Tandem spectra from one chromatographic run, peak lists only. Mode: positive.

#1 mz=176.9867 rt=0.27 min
Product m/z = 85.0295,97.0060,99.0126,100.9735,103.9548,118.0821,123.0200,125.0003,133.9689,134.9985,136.9478,137.0410,147.0151,152.9750,158.0836,166.0005,169.9806,174.0219
Abund = 211,177,171,126,137,154,154,1000,171,194,154,194,131,177,154,149,171,171

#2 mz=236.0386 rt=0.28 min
Product m/z = 88.9311,91.0585,97.0129,102.9660,125.0007,132.9939,135.9446,135.9691,136.9500,150.9707,150.9768,152.9962,158.9704,176.9842,193.0200,194.9946,196.0006,215.9861
Abund = 142,142,276,168,517,358,147,362,435,233,250,228,263,1000,612,625,444,147

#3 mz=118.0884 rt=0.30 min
Product m/z = 106.9415,118.0867
Abund = 79,1000

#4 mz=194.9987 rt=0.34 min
Product m/z = 106.8798,107.0033,107.0475,107.0698,110.8536,120.0230,135.0431,135.1231,135.9411,136.0464,138.0679,164.9509,167.8795,168.0819
Abund = 90,51,359,141,45,192,1000,199,199,167,218,179,83,109

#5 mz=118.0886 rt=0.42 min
Product m/z = 95.8740,110.9842,118.0863
Abund = 54,79,1000

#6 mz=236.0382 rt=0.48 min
Product m/z = 90.9490,107.9507,125.0081,132.9956,135.9696,148.0266,152.9977,153.9583,155.0171,163.9889,175.0200,176.0472,176.9830,180.1966,183.9581,191.0365,193.0249,194.9948
Abund = 151,167,943,271,177,177,161,302,161,203,354,156,1000,172,167,161,729,531

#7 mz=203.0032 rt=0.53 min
Product m/z = 84.9586,102.9660,113.9633,116.9720,118.9443,131.9730,136.9523,145.9886,148.9678,148.9808,149.9887,153.9672,154.9624,159.9698,159.9938,160.9725,163.0467,177.9875
Abund = 141,167,335,213,219,731,1000,145,186,234,182,130,515,591,130,155,157,161

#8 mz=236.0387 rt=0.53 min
Product m/z = 90.9440,100.9642,117.9567,118.9492,125.0042,130.9797,135.9504,148.9900,158.9697,164.9894,176.9848,177.0134,178.9943,193.0301,193.0338,194.9773,194.9962,195.0155
Abund = 123,66,97,71,81,66,69,174,60,72,1000,108,76,103,73,61,309,102

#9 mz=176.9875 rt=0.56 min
Product m/z = 77.0353,84.9617,88.9692,100.9689,105.0023,124.0110,125.0003,130.9754,132.9845,132.9965,135.9571,136.9550,148.9882,165.0315,165.9906,166.9980,167.9707,172.0084
Abund = 269,389,481,250,528,583,435,602,509,954,269,231,1000,296,306,315,296,306

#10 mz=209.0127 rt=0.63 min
Product m/z = 95.0603,109.0270,117.0149,121.9729,122.9234,123.9284,123.9710,124.9230,124.9940,138.9742,144.9454,161.0150,161.1043,167.0455,193.1199
Abund = 82,71,133,106,1000,82,75,565,98,59,102,55,141,39,35

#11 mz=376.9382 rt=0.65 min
Product m/z = 122.9244,124.9228,206.8858,208.8850,208.9713,209.0095,209.0350,210.0075,211.0077,231.9861,290.8557,292.8448,292.9629,292.9736
Abund = 469,57,321,92,50,1000,65,36,82,23,44,24,26,25

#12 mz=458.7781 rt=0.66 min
Product m/z = 122.9229,175.1128,198.1265,206.8845,208.8840,208.9705,209.0105,212.8501,212.8655,232.1144,236.0783,251.0306,260.1124,290.8465,291.9692,291.9796,457.2025,457.2209
Abund = 336,143,162,1000,149,317,268,535,139,112,351,247,131,371,235,127,336,187

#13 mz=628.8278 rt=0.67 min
Product m/z = 147.1125,174.9033,175.1190,175.1315,198.1199,212.8478,213.0645,214.8480,223.0790,236.0772,238.0779,252.0744,261.0286,291.9771,348.7840,433.1864,433.2150,496.8488
Abund = 105,180,390,153,203,1000,120,103,298,721,117,180,124,235,138,197,107,101

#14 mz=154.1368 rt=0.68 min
Product m/z = 81.0454,83.0603,83.0666,93.0455,94.0555,95.0607,96.0600,98.9837,110.0720,122.0703,122.0788,123.0737,136.0865,137.0839,137.0983,138.1000,152.1185,154.1335
Abund = 83,47,33,94,25,1000,23,60,399,116,47,87,50,35,106,60,33,244

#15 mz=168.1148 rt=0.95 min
Product m/z = 71.9401,84.0456,96.0720,103.0904,109.0801,146.0700,153.0897,166.0794,168.1135
Abund = 21,77,60,99,208,39,511,77,1000

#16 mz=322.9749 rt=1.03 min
Product m/z = 112.0508,125.9628,134.9732,151.9757,160.9505,177.9915,178.9622,203.9663,203.9746,205.9862,206.9554,223.9657,224.9680,232.9711,259.9594,260.9666,277.9748,321.0688
Abund = 370,414,403,558,458,552,348,1000,762,735,547,536,365,652,414,392,746,453

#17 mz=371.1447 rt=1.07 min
Product m/z = 104.0516,109.0755,111.0546,118.0873,121.0749,127.0380,128.0715,143.0261,161.0888,236.0854,254.0630,268.0733,309.1351,310.1372,327.1476,327.1750,328.1553,369.2485
Abund = 78,67,77,97,68,78,102,188,85,78,67,267,597,201,1000,89,145,64

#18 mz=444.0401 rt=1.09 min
Product m/z = 97.0278,98.0319,111.0536,113.0387,118.0865,119.0829,119.0917,153.0583,159.1142,183.0923,191.0487,213.0155,227.0721,231.0235,325.0380,327.0461,397.1523,398.1540
Abund = 447,48,25,30,1000,44,38,25,26,33,35,121,34,49,179,26,91,63

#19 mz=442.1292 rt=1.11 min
Product m/z = 97.0286,97.0392,118.0866,118.1118,119.0891,143.0272,151.0619,195.0034,213.0150,231.0784,302.1045,325.0440,325.0733,379.1389,397.1340,397.1551,397.1885,398.1619
Abund = 323,60,1000,31,61,32,59,39,175,37,33,212,41,70,54,221,62,61

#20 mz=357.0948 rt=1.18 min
Product m/z = 127.0340,145.0819,145.0927,146.0839,165.0466,168.0576,182.0447,207.0580,253.0654,253.0806,254.0251,254.0706,295.0892,312.1381,313.0989,313.1227,313.1352,314.1030
Abund = 186,83,79,78,115,81,76,214,728,259,89,99,147,1000,395,161,143,103

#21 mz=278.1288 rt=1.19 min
Product m/z = 82.0611,115.0337,116.0696,121.0278,132.9831,136.9512,149.0241,153.0734,153.9543,172.0182,172.0395,176.9849,177.9843,194.9964,197.0112,202.0102,202.9991,219.0569
Abund = 175,137,218,168,142,352,846,161,319,199,142,1000,177,548,168,140,336,480

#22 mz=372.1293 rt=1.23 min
Product m/z = 118.0870,143.0284,170.1283,181.0432,182.0781,189.0935,202.1006,223.0521,223.0660,223.0719,269.0589,310.1219,311.1267,328.1339,328.1811,329.1340,330.1285,372.1273
Abund = 47,122,44,75,49,46,51,135,85,59,140,396,104,1000,43,147,85,115

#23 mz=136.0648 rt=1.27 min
Product m/z = 72.9395,85.9736,91.0527,92.0208,94.0392,97.0000,107.0492,119.0322,136.0609
Abund = 133,49,84,158,108,133,133,266,1000

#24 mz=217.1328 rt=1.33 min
Product m/z = 84.0478,94.0867,116.0687,131.0029,132.0885,132.9970,148.9874,154.9598,155.0209,158.0894,175.1162,176.9857,177.9789,182.9960,194.0294,196.0069,199.0534,199.9940
Abund = 402,250,371,280,242,515,295,462,265,515,318,1000,348,250,265,242,250,250

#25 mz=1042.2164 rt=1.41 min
Product m/z = 136.0606,348.0704,348.1301,348.1339,349.0703,350.0670,695.1354,696.1415
Abund = 54,1000,21,26,131,26,226,54

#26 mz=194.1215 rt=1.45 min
Product m/z = 86.0631,90.0679,95.0499,107.0555,123.9659,135.0430,135.0537,135.1195,136.0446,138.0644,138.0842,142.0499,153.1057,165.0335,166.9268,178.0802,181.0999,192.1129
Abund = 529,706,627,549,549,1000,569,725,431,431,608,431,392,510,510,627,490,569

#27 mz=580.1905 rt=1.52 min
Product m/z = 87.0443,95.0484,104.0749,136.0627,137.0436,161.0091,179.9994,216.0803,217.8755,233.1144,233.1599,234.1211,259.0388,348.0682,348.1210,349.1848,350.0521,384.9984
Abund = 81,69,157,672,120,69,73,100,73,760,114,100,110,1000,90,77,96,75

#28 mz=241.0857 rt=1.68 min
Product m/z = 84.0444,84.0555,84.9589,102.0547,109.0510,125.0283,130.0517,131.0700,133.9778,136.0607,141.0537,146.0830,149.0210,155.0858,173.9977,185.9818,197.1304,224.0718
Abund = 1000,136,109,105,128,143,520,120,105,136,128,124,167,116,116,151,198,112

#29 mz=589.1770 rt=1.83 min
Product m/z = 130.0494,173.0016,196.0043,208.9951,232.1062,249.0249,250.1188,260.0546,261.0340,268.1337,290.0282,306.0493,322.0505,421.1085,553.1387,570.1484,571.1512,572.1532
Abund = 398,383,609,438,555,383,812,375,688,641,469,492,414,414,891,516,1000,805

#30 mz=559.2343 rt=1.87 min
Product m/z = 94.0647,121.0754,121.0879,122.0615,123.0673,130.0504,232.1079,250.1170,250.1487,251.1208,264.0948,268.1291,268.1553,269.1340,290.1098,290.1227,291.1169,292.0843
Abund = 166,432,74,112,79,115,258,1000,119,161,72,970,49,138,116,118,50,51

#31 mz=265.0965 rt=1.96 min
Product m/z = 84.0440,94.0689,99.0461,103.0282,109.0558,118.0688,121.0743,155.9773,167.0495,169.1115,175.0898,176.0879,176.9817,186.1217,194.9975,217.1192,232.1027,232.1266
Abund = 442,155,155,151,151,165,1000,160,170,165,461,160,417,165,209,160,277,184

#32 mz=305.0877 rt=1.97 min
Product m/z = 93.0295,113.0572,133.0403,136.0339,146.0534,147.1061,149.0229,157.0997,184.0205,186.0549,188.0859,244.0757,246.1080,247.9968,264.0186,264.9248,292.9712,305.0887
Abund = 126,248,153,171,126,144,176,135,153,122,135,149,158,140,122,131,162,1000

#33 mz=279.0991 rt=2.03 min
Product m/z = 132.9962,135.9426,136.9504,149.0227,149.0391,150.0281,153.9512,153.9631,176.9851,179.0004,194.9947,196.0029,197.0124,202.9957,203.0029,219.0544,220.0581,236.0348
Abund = 258,223,291,1000,217,236,179,300,571,366,434,412,231,217,225,192,206,421

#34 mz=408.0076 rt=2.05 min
Product m/z = 108.9592,162.9711,175.0880,179.9719,180.9794,207.9662,223.9802,225.9770,248.9959,290.9790,307.9812,307.9931,308.9900,309.0080,310.9890,325.9937,350.0135,368.0359
Abund = 163,375,114,334,196,1000,134,640,173,248,299,169,485,139,132,572,145,122

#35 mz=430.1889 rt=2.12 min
Product m/z = 84.0445,121.0523,136.0628,137.0700,137.0884,138.0736,147.0603,147.0924,153.0423,175.0868,238.1200,248.1054,250.1167,266.1136,266.1388,267.1194,428.0385,430.1829
Abund = 152,144,400,223,91,145,81,152,75,175,94,153,97,1000,139,172,119,685

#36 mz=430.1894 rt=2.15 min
Product m/z = 92.0497,120.0424,136.0590,137.0702,147.0809,175.0878,203.0817,203.0859,221.0914,238.1193,248.1038,250.1182,266.1130,267.1120,267.1221,412.1720,428.0349,430.1857
Abund = 77,64,129,485,71,130,150,150,72,53,85,97,1000,90,88,65,73,670

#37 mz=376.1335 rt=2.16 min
Product m/z = 156.0562,158.0707,159.0801,184.0503,184.0821,184.1015,185.0564,186.0642,202.0581,203.0942,204.0989,224.0815,247.0815,248.0855,278.8624,313.0930,315.1042,356.0714
Abund = 461,389,338,867,235,171,778,184,244,393,231,239,1000,295,162,427,184,188

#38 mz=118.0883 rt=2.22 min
Product m/z = 88.0355,89.0481,105.1397,108.0510,115.9822,118.0854
Abund = 102,115,58,142,124,1000

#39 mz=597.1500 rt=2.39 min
Product m/z = 182.0827,208.0005,232.1149,238.0363,254.0066,256.0161,271.0209,325.1359,326.0789,342.0172,342.0320,372.0804,415.0833,417.0771,418.0686,419.0071,419.2568,458.1004
Abund = 279,203,106,185,124,141,162,118,185,209,126,229,109,1000,147,129,126,124

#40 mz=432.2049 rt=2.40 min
Product m/z = 106.0646,107.0730,121.0752,130.0547,136.0714,137.0684,187.0895,199.1230,232.1087,245.1271,250.1178,251.1188,266.1197,345.1949,394.1504,394.1672,412.1730,430.1778
Abund = 53,56,550,59,61,90,104,186,249,91,1000,76,103,54,91,103,63,77

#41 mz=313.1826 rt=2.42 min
Product m/z = 86.0958,91.0547,92.0567,95.0494,109.0653,119.0494,123.0446,123.0567,132.1008,136.0758,136.1005,147.0412,165.0550,165.0683,166.0574,182.0814,182.1138,183.0850
Abund = 43,216,66,133,41,150,235,60,230,519,50,54,649,87,54,1000,43,112

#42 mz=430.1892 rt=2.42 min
Product m/z = 84.0434,104.0526,121.0753,137.0719,159.0901,165.0560,175.0831,186.1036,199.1227,233.0885,250.1147,250.1396,250.1571,266.1151,376.1467,389.1853,394.1573,428.0366
Abund = 102,115,344,130,139,163,233,193,122,122,1000,146,148,385,187,193,209,185

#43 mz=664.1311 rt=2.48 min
Product m/z = 97.0317,132.1012,136.0618,216.0199,232.0880,242.0305,334.9755,348.0533,348.0728,349.0651,353.0376,428.0343,442.5399,524.0345,524.0548,526.0572,542.0701,543.0773
Abund = 94,88,1000,71,90,71,82,107,328,69,100,517,86,113,253,71,427,268

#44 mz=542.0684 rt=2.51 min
Product m/z = 162.9682,191.9753,203.9725,219.9749,220.9863,225.9687,238.9775,242.9969,256.9878,257.9883,286.0014,316.0012,334.0137,357.0238,371.0228,411.0282,428.0298,430.0211
Abund = 349,441,362,362,368,368,487,290,1000,684,619,309,691,355,553,684,816,303

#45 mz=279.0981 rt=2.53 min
Product m/z = 135.9465,136.9555,149.0232,150.0187,153.9548,159.9832,166.9989,176.9861,178.9988,194.9941,196.9983,197.0088,199.9997,202.9995,219.0606,219.0639,236.0352,238.0515
Abund = 370,442,1000,200,242,203,164,987,349,297,245,161,354,364,879,912,197,321

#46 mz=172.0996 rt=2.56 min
Product m/z = 81.0513,86.0591,130.0486,131.0192,149.0864
Abund = 183,1000,417,304,270

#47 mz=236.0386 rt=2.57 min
Product m/z = 116.0466,120.9590,125.0009,125.0112,139.0230,144.0549,153.9572,162.9673,172.9896,175.0150,176.9831,177.0134,180.9970,192.0663,192.0896,193.0324,217.1283,220.0583
Abund = 179,200,221,234,241,221,593,248,193,241,1000,214,241,497,276,407,207,379

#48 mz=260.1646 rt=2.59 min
Product m/z = 84.0815,86.0988,118.9805,131.0527,136.9524,147.0802,148.9841,149.9850,159.9697,163.0118,175.9965,176.9827,176.9861,177.9822,195.1228,202.0951,213.1227,215.1381
Abund = 764,496,394,559,386,630,417,268,897,323,283,1000,914,299,291,291,354,362

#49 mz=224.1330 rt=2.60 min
Product m/z = 91.0539,93.0694,94.0734,103.0511,107.0603,109.0638,119.0539,121.0651,122.0677,135.0911,138.9616,139.0753,163.0454,165.0552,174.1084,196.9790,202.9644,224.1314
Abund = 347,487,70,112,56,72,60,487,56,62,66,74,70,1000,70,60,66,671

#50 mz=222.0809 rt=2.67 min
Product m/z = 91.0527,93.0694,105.0330,105.0440,108.0444,119.0525,121.0583,121.0701,125.0061,134.9701,136.9549,163.0318,164.0399,165.0551,175.0871,176.0729,194.0806,222.0780
Abund = 111,1000,121,111,219,185,195,192,121,115,162,121,115,583,182,303,128,636

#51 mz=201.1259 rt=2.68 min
Product m/z = 90.9476,104.0719,116.0647,117.9641,130.9614,130.9785,131.9758,132.9697,132.9785,132.9933,134.0008,136.9534,148.9899,150.9906,154.9619,154.9962,177.1499,184.0599
Abund = 239,301,283,283,257,672,743,265,248,947,239,682,1000,425,274,239,381,283

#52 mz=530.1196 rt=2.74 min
Product m/z = 130.0478,195.9631,239.1019,240.0210,252.0182,266.0027,266.9986,297.0176,332.0457,347.7650,349.0699,399.0924,422.0597,440.1131,461.0919,476.1207,486.1156,530.1181
Abund = 419,400,448,838,781,810,419,419,372,410,1000,372,734,981,790,372,676,981

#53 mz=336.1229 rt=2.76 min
Product m/z = 84.0429,117.0561,118.0682,130.0485,146.0613,146.0859,152.9632,161.0616,161.0746,162.0571,190.0536,191.0573,192.0605,207.0749,238.0396,267.0467,311.0327,336.1202
Abund = 319,469,343,411,638,329,280,222,1000,246,729,348,237,773,222,237,271,261

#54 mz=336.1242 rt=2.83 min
Product m/z = 84.0433,116.0498,118.0435,120.0424,134.0630,144.0448,145.0497,146.0587,147.0690,161.0701,162.0551,162.0802,190.0517,191.0589,207.0758,227.0780,272.1115,336.1263
Abund = 385,524,197,204,188,155,133,599,181,718,838,152,1000,159,240,398,175,152

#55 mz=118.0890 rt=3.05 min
Product m/z = 70.0826,70.5627,75.4248,75.6310,103.8097,118.0878
Abund = 20,20,46,36,26,1000

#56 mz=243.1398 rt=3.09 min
Product m/z = 107.0619,107.1158,109.0990,131.0946,132.9715,132.9803,133.9760,151.0781,152.9826,153.0659,156.9980,160.0781,161.0713,165.1043,177.9832,225.1157,241.1559,241.1684
Abund = 187,187,174,206,187,200,174,213,206,194,200,181,194,181,219,206,1000,490

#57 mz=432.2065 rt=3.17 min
Product m/z = 84.0443,104.0503,121.0767,122.0774,130.0499,159.0925,186.1031,187.0893,232.1088,233.0899,233.1114,250.1193,250.1616,251.1232,266.1145,430.1797
Abund = 37,59,502,49,48,29,57,70,253,76,41,1000,37,146,69,25

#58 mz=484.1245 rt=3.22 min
Product m/z = 106.0616,129.9892,148.0714,157.0805,175.0910,214.0221,215.9119,266.1153,274.0087,274.1050,283.0345,355.0823,355.4347,361.0616,365.1366,394.9319,409.6664,413.9596
Abund = 228,221,213,213,404,221,213,1000,221,235,243,441,221,221,221,279,294,228

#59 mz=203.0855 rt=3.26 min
Product m/z = 84.0472,92.0509,103.0525,104.9797,116.0680,117.0729,120.0465,130.0657,136.9527,136.9747,147.0580,147.0913,157.0729,158.0798,159.1189,175.0966,185.0998,186.9351
Abund = 433,418,224,224,254,224,284,1000,620,224,470,246,388,276,224,403,246,231

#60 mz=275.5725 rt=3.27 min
Product m/z = 88.0369,100.9658,110.0958,116.9603,143.0583,148.9874,158.9785,176.9867,177.9903,181.9931,192.9826,194.9993,203.0033,219.0312,221.0143,230.1381,236.0343,258.1348
Abund = 88,85,88,90,102,88,154,1000,85,93,90,544,293,215,120,322,122,205
